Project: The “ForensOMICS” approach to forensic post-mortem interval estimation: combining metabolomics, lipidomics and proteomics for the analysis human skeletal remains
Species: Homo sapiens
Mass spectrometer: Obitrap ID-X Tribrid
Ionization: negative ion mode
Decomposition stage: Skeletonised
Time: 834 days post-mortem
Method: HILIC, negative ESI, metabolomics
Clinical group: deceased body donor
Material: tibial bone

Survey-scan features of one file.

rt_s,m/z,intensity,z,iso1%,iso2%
102,427.180,5.5e4,-,-,-
102,377.158,4.5e4,-,-,-
102,358.160,3.9e4,-,-,-
102,512.958,1.6e5,-,-,-
102,484.239,1.3e5,-,-,-
102,803.067,1.3e5,-,-,-
102,367.197,1.2e5,-,-,-
102,399.186,1.1e5,-,-,-
102,479.261,1.1e5,-,-,-
102,436.218,1.0e5,-,-,-
102,472.239,1.0e5,-,-,-
102,380.192,9.3e4,-,-,-
102,476.212,9.2e4,-,-,-
102,427.217,9.2e4,-,-,-
102,519.255,8.8e4,-,-,-
102,394.208,8.0e4,-,-,-
102,693.355,7.9e4,-,-,-
102,835.430,7.8e4,-,-,-
102,482.223,7.7e4,-,-,-
102,639.345,7.5e4,-,-,-
102,467.261,7.5e4,-,-,-
102,419.190,6.9e4,-,-,-
102,362.167,6.8e4,-,-,-
102,502.192,6.1e4,-,-,-
102,450.197,5.9e4,-,-,-
102,376.146,5.9e4,-,-,-
102,616.305,5.7e4,-,-,-
102,491.212,5.6e4,-,-,-
102,405.210,3.2e4,-,-,-
103,440.249,1.4e5,-,-,-
103,397.207,1.2e5,-,-,-
103,521.271,1.0e5,-,-,-
103,390.162,9.3e4,-,-,-
103,480.244,7.9e4,-,-,-
103,401.202,7.3e4,-,-,-
103,383.155,6.9e4,-,-,-
103,448.218,6.6e4,-,-,-
103,408.223,6.4e4,-,-,-
103,537.302,5.9e4,-,-,-
103,364.161,5.7e4,-,-,-
103,664.063,1.4e5,-,-,-
103,652.435,1.2e5,-,-,-
103,444.244,1.0e5,-,-,-
103,511.286,9.7e4,-,-,-
103,376.182,9.5e4,-,-,-
103,522.982,9.4e4,-,-,-
103,562.954,9.2e4,-,-,-
103,506.987,8.0e4,-,-,-
103,398.239,7.8e4,-,-,-
103,500.271,7.5e4,-,-,-
103,553.297,7.5e4,-,-,-
103,381.212,7.4e4,-,-,-
103,412.254,6.1e4,-,-,-
103,696.368,5.6e4,-,-,-
103,431.335,5.0e4,-,-,-
103,379.197,4.8e4,-,-,-
103,429.233,4.4e4,-,-,-
103,375.165,4.3e4,-,-,-
103,377.181,4.3e4,-,-,-
103,443.228,4.2e4,-,-,-
103,464.249,4.1e4,-,-,-
103,373.185,3.8e4,-,-,-
104,414.234,9.9e4,-,-,-
104,472.276,8.4e4,-,-,-
104,458.260,7.5e4,-,-,-
104,433.205,7.2e4,-,-,-
104,392.975,6.2e4,-,-,-
104,411.222,6.0e4,-,-,-
104,517.283,5.7e4,-,-,-
104,365.181,5.6e4,-,-,-
104,460.219,5.1e4,-,-,-
104,431.190,5.0e4,-,-,-
104,366.213,4.6e4,-,-,-
104,492.243,4.3e4,-,-,-
104,353.217,4.2e4,-,-,-
104,484.275,3.6e4,-,-,-
105,475.269,1.6e5,1,34,-
105,373.207,1.1e5,-,-,-
105,482.260,7.1e4,-,-,-
105,489.322,7.1e4,-,-,-
105,413.202,6.3e4,-,-,-
105,518.280,1.2e5,-,-,-
105,399.223,8.9e4,-,-,-
105,426.270,6.1e4,-,-,-
105,474.233,3.8e4,-,-,-
105,481.208,3.8e4,-,-,-
105,377.257,3.7e4,-,-,-
105,495.292,3.7e4,-,-,-
105,486.291,2.8e4,-,-,-
106,679.462,1.6e5,1,39,-
106,369.212,1.4e5,-,-,-
106,470.260,1.1e5,-,-,-
106,452.249,8.5e4,-,-,-
106,387.223,6.0e4,-,-,-
106,531.368,5.6e4,-,-,-
106,593.357,3.9e4,-,-,-
106,488.325,3.2e4,-,-,-
106,422.281,1.2e5,-,-,-
106,667.372,5.1e4,-,-,-
106,396.260,4.5e4,-,-,-
106,549.195,4.3e4,-,-,-
106,551.318,4.2e4,-,-,-
107,424.254,5.5e4,-,-,-
107,447.274,4.6e4,-,-,-
107,445.185,4.5e4,-,-,-
107,430.265,4.3e4,-,-,-
107,398.275,3.6e4,-,-,-
107,434.130,4.1e4,-,-,-
107,540.306,3.8e4,-,-,-
107,558.259,3.6e4,-,-,-
108,444.281,8.8e4,-,-,-
108,552.309,7.5e4,-,-,-
108,578.259,4.9e4,-,-,-
108,559.022,4.9e4,-,-,-
108,355.233,4.3e4,-,-,-
108,379.209,3.1e4,-,-,-
108,413.218,3.1e4,-,-,-
108,441.233,3.1e4,-,-,-
108,558.999,2.9e4,-,-,-
109,397.243,1.4e5,-,-,-
109,533.200,1.3e5,-,-,-
109,568.306,9.4e4,-,-,-
109,500.307,7.6e4,-,-,-
109,454.265,5.8e4,-,-,-
109,475.195,5.2e4,-,-,-
109,358.992,4.9e4,-,-,-
109,462.233,4.6e4,-,-,-
109,681.422,4.2e4,-,-,-
109,527.318,4.1e4,-,-,-
109,623.343,3.9e4,-,-,-
109,445.243,3.5e4,-,-,-
109,459.258,3.3e4,-,-,-
109,569.259,3.0e4,-,-,-
109,397.224,1.6e5,-,-,-
109,433.126,1.3e5,-,-,-
109,606.291,1.2e5,1,47,-
109,651.103,1.2e5,-,-,-
109,649.378,1.1e5,1,60,-
109,415.254,1.0e5,-,-,-
109,387.259,1.0e5,-,-,-
109,375.273,8.8e4,-,-,-
109,582.321,8.7e4,1,51,-
109,354.202,8.6e4,-,-,-
109,554.267,8.6e4,-,-,-
109,669.381,8.3e4,-,-,-
109,501.113,8.3e4,-,-,-
109,610.351,7.6e4,-,-,-
109,442.265,7.5e4,-,-,-
109,427.254,7.4e4,-,-,-
109,643.441,7.3e4,-,-,-
109,541.315,7.2e4,1,51,-
109,517.316,6.2e4,-,-,-
109,569.100,5.9e4,-,-,-
109,431.227,5.9e4,-,-,-
109,582.356,5.8e4,-,-,-
109,637.359,5.7e4,-,-,-
109,757.527,5.5e4,-,-,-
109,554.324,5.2e4,-,-,-
109,442.892,5.0e4,-,-,-
109,498.291,4.9e4,-,-,-
109,480.280,4.4e4,-,-,-
109,594.852,4.3e4,-,-,-
109,377.159,4.2e4,-,-,-
109,503.304,4.1e4,-,-,-
109,358.222,4.1e4,-,-,-
109,462.328,4.1e4,-,-,-
109,656.395,4.0e4,-,-,-
109,405.225,3.8e4,-,-,-
109,550.315,3.7e4,-,-,-
109,637.088,3.7e4,-,-,-
109,358.133,3.4e4,-,-,-
109,449.238,3.4e4,-,-,-
109,377.232,3.2e4,-,-,-
109,377.218,3.1e4,-,-,-
109,478.265,2.8e4,-,-,-
109,361.186,2.8e4,-,-,-
110,420.281,1.3e5,-,-,-
110,440.996,9.2e4,-,-,-
110,719.090,8.4e4,-,-,-
110,596.336,8.4e4,-,-,-
110,536.882,7.9e4,-,-,-
110,792.857,7.8e4,-,-,-
110,564.243,7.3e4,-,-,-
110,401.238,7.3e4,-,-,-
110,443.285,6.9e4,-,-,-
110,787.077,6.8e4,-,-,-
110,535.364,6.4e4,-,-,-
110,413.238,6.1e4,-,-,-
110,390.890,6.0e4,-,-,-
110,568.340,5.9e4,-,-,-
110,493.317,5.9e4,-,-,-
110,624.368,5.3e4,-,-,-
110,383.240,5.1e4,-,-,-
110,566.326,4.7e4,-,-,-
110,718.852,4.6e4,-,-,-
110,443.249,4.5e4,-,-,-
110,596.373,4.3e4,-,-,-
110,518.238,3.6e4,-,-,-
110,377.181,3.5e4,-,-,-
110,455.285,3.5e4,-,-,-
